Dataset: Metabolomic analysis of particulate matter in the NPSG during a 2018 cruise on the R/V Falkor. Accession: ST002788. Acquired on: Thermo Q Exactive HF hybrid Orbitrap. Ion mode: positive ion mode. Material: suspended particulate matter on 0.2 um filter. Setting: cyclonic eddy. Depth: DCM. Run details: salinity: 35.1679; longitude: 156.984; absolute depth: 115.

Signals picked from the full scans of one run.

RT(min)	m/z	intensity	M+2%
7.97	126.091	5.9e4	-
7.97	200.994	5.8e4	-
7.97	87.056	5.0e4	-
7.97	145.061	4.8e4	-
7.99	147.092	5.3e4	-
7.99	112.087	5.0e4	-
8.02	72.081	2.2e5	-
8.02	148.043	7.9e4	-
8.02	208.118	6.4e4	-
8.02	168.044	5.9e4	-
8.02	126.103	4.9e4	-
8.03	84.081	5.5e4	-
8.03	105.045	4.9e4	-
8.05	151.061	1.3e5	-
8.05	241.954	5.5e4	-
8.05	84.056	5.2e4	-
8.05	198.930	4.8e4	-
8.06	134.081	9.3e4	-
8.06	185.031	6.2e4	-
8.08	278.211	4.2e4	-
8.09	152.047	4.8e4	-
8.09	173.081	4.5e4	-
8.14	241.004	5.4e4	-
8.17	174.113	2.2e5	-
8.17	272.186	6.7e4	-
8.17	61.011	6.0e4	-
8.17	335.189	5.1e4	-
8.17	244.191	4.9e4	-
8.17	140.079	4.2e4	-
8.19	182.081	1.9e5	-
8.19	239.957	1.7e5	-
8.19	73.029	9.8e4	-
8.19	134.643	9.4e4	-
8.19	120.024	6.0e4	-
8.19	257.990	5.9e4	-
8.19	327.180	5.4e4	-
8.19	259.987	5.4e4	-
8.19	227.212	4.8e4	-
8.20	135.454	9.3e4	-
8.20	117.102	5.2e4	-
